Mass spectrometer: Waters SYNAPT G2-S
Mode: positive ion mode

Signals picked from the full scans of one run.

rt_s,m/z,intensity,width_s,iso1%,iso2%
669,733.487,5.2e3,16,-,-
669,782.514,5.1e3,18,65,-
669,766.507,4.7e3,17,-,-
669,730.986,3.8e3,15,-,-
669,703.473,3.6e3,24,-,-
669,769.919,3.6e3,15,-,-
669,837.557,3.5e3,38,-,-
669,684.454,3.4e3,20,-,-
670,715.475,5.5e3,12,73,-
670,732.490,5.4e3,12,-,-
670,725.479,5.2e3,6,-,-
670,693.463,4.6e3,8,65,84
670,787.532,4.5e3,34,-,-
670,813.543,4.5e3,8,-,-
670,770.710,4.2e3,7,-,-
670,731.894,4.1e3,10,-,-
670,722.890,4.0e3,8,-,-
670,708.469,3.7e3,22,66,-
670,769.721,3.7e3,6,-,-
670,724.080,3.6e3,11,-,-
670,826.551,3.5e3,35,-,-
670,739.506,3.5e3,16,-,-
671,740.496,7.8e3,26,-,-
671,757.506,6.8e3,16,-,-
671,771.514,5.2e3,28,60,-
671,799.534,4.7e3,22,-,-
671,723.090,4.5e3,10,-,-
671,791.524,4.5e3,18,-,-
671,731.691,4.1e3,7,-,-
671,723.290,4.0e3,12,-,-
671,714.491,3.8e3,8,-,-
671,740.701,3.4e3,10,-,-
671,756.491,3.3e3,32,-,-
672,736.489,5.9e3,15,-,-
672,718.489,5.5e3,8,-,-
672,753.502,5.4e3,29,-,-
672,768.514,5.3e3,18,78,-
672,760.914,4.2e3,33,-,-
672,714.287,4.0e3,8,-,-
672,761.113,3.8e3,10,-,-
672,676.455,3.8e3,21,-,-
672,729.478,3.6e3,6,-,-
672,762.105,3.6e3,8,-,-
672,714.085,3.5e3,8,-,-
672,686.461,3.4e3,15,-,-
672,673.458,3.4e3,12,-,-
673,793.529,5.2e3,38,-,-
673,780.534,5.1e3,15,-,-
673,711.479,5.0e3,27,-,-
673,752.308,4.9e3,16,-,-
673,745.502,4.9e3,9,-,-
673,788.521,4.8e3,27,-,-
673,689.458,4.4e3,29,-,-
673,742.311,3.9e3,15,-,-
673,747.000,3.9e3,12,-,-
673,704.294,3.9e3,12,-,-
673,753.300,3.7e3,11,-,-
674,756.510,6.9e3,17,-,-
674,747.488,5.9e3,9,-,-
674,705.476,5.8e3,21,-,-
674,717.478,5.3e3,24,-,-
674,774.516,4.8e3,21,-,-
674,743.309,4.5e3,5,-,-
674,693.471,4.3e3,5,-,-
674,752.108,4.2e3,9,-,-
674,790.334,4.1e3,10,-,-
674,724.989,3.8e3,7,107,-
674,830.546,3.6e3,15,-,-
674,752.668,3.4e3,10,-,-
675,734.496,9.8e3,12,-,-
675,785.518,6.4e3,12,48,-
675,781.524,6.2e3,16,50,-
675,718.475,5.6e3,21,-,-
675,752.509,5.6e3,18,-,-
675,761.501,5.3e3,17,-,-
675,765.501,5.2e3,22,-,-
675,794.524,4.9e3,41,-,-
675,812.543,4.6e3,39,-,-
675,820.540,4.3e3,11,-,-
675,726.483,4.3e3,45,-,-
675,735.889,3.9e3,11,-,-
675,814.535,3.8e3,21,-,-
675,844.565,3.8e3,13,-,-
675,742.992,3.7e3,7,-,-
675,855.571,3.7e3,22,-,-
675,772.333,3.7e3,11,-,-
675,741.830,3.7e3,10,87,-
675,789.344,3.6e3,13,-,-
675,771.336,3.5e3,11,-,-
676,743.501,7.0e3,17,75,-
676,782.527,6.0e3,12,-,-
676,746.502,5.8e3,22,-,-
676,819.548,5.6e3,14,-,-
676,733.506,5.0e3,14,-,-
676,754.501,4.9e3,28,-,-
676,679.453,4.6e3,12,-,-
676,781.329,4.3e3,10,-,-
676,725.892,4.3e3,18,-,-
676,705.281,4.3e3,9,-,-
676,695.478,4.2e3,9,-,-
676,726.685,3.9e3,7,-,-
676,840.564,3.9e3,13,-,-
676,745.325,3.9e3,14,-,-
676,805.537,3.9e3,44,-,-
676,723.494,3.8e3,7,-,-
676,827.554,3.6e3,24,-,-
676,764.314,3.6e3,16,-,-
676,781.728,3.6e3,7,-,-
676,734.900,3.4e3,10,-,-
677,735.491,8.2e3,13,-,-
677,772.518,6.9e3,14,-,-
677,696.470,6.4e3,13,-,-
677,717.486,5.3e3,8,-,-
677,763.918,5.2e3,10,-,-
677,791.534,5.1e3,6,-,-
677,764.511,5.1e3,42,-,-
677,767.513,5.1e3,31,-,-
677,697.463,5.1e3,14,-,-
677,742.501,5.1e3,16,-,-
677,796.531,4.7e3,32,-,-
677,772.720,4.7e3,16,57,-
677,790.531,4.2e3,14,57,-
677,803.535,4.2e3,30,-,-
677,772.921,4.0e3,15,-,-
677,831.553,3.7e3,12,-,-
677,705.679,3.5e3,9,-,-
677,762.923,3.4e3,12,-,-
679,749.503,6.2e3,34,68,-
679,773.515,6.1e3,16,-,-
679,727.484,6.1e3,11,-,-
679,797.533,5.9e3,11,-,-
679,708.477,5.6e3,34,-,-
679,713.481,5.5e3,17,-,-
679,716.889,5.5e3,12,-,-
679,710.476,5.5e3,19,71,-
679,706.468,5.5e3,11,-,-
679,800.535,4.9e3,18,-,-
679,755.109,4.4e3,11,-,-
679,726.886,4.4e3,8,-,-
679,759.307,4.4e3,12,-,-
679,702.975,4.3e3,8,-,-
679,674.450,4.2e3,15,-,-
679,688.464,4.1e3,28,-,-
679,734.693,3.9e3,7,-,-
679,771.021,3.9e3,28,83,-
679,717.286,3.9e3,18,-,-
679,725.693,3.9e3,11,-,-
679,756.103,3.9e3,11,-,-
679,760.505,3.8e3,35,-,-
679,754.324,3.8e3,10,-,-
679,758.311,3.7e3,16,-,-
679,767.911,3.6e3,12,-,-
679,678.458,3.6e3,11,-,-
679,809.554,3.6e3,15,-,-
679,849.565,3.6e3,5,-,-
679,667.451,3.5e3,18,-,-
679,717.087,3.5e3,10,-,-
679,793.334,3.5e3,13,-,-
679,687.873,3.5e3,7,-,-
679,753.919,3.5e3,8,-,-
679,731.472,3.4e3,18,-,-
679,747.098,3.4e3,15,-,-
679,735.992,3.4e3,9,-,-
679,815.539,3.3e3,13,-,-
680,784.524,6.3e3,22,-,-
680,766.515,5.3e3,8,-,-
680,738.489,5.2e3,18,-,-
680,802.532,4.9e3,10,-,-
680,818.555,4.6e3,12,-,-
680,763.717,4.4e3,13,-,-
680,699.467,4.3e3,35,-,-
680,756.300,3.9e3,12,-,-
680,793.134,3.8e3,5,-,-
680,724.474,3.8e3,25,-,-
680,713.644,3.8e3,16,-,-
680,707.293,3.8e3,7,-,-
680,783.340,3.6e3,14,-,-
680,714.471,3.6e3,6,-,-
680,735.688,3.6e3,7,-,-
680,829.551,3.6e3,46,-,-
680,755.903,3.5e3,11,-,-
680,814.544,3.5e3,14,-,-
680,834.555,3.4e3,34,-,-
680,720.978,3.4e3,29,-,-
681,755.508,5.4e3,19,-,-
681,728.482,5.2e3,34,-,-
681,754.910,5.1e3,11,-,-
681,747.497,5.1e3,48,-,-
681,755.319,4.7e3,7,-,-
681,784.331,4.6e3,10,-,-
681,806.550,4.6e3,14,-,-
681,808.539,4.4e3,43,-,-
681,698.462,4.0e3,21,-,-
681,703.463,4.0e3,23,-,-
681,708.283,3.9e3,14,-,-
681,724.495,3.9e3,18,-,-
681,784.925,3.7e3,10,-,-
681,747.296,3.5e3,11,-,-
681,776.118,3.5e3,18,-,-
682,775.521,7.5e3,10,-,-
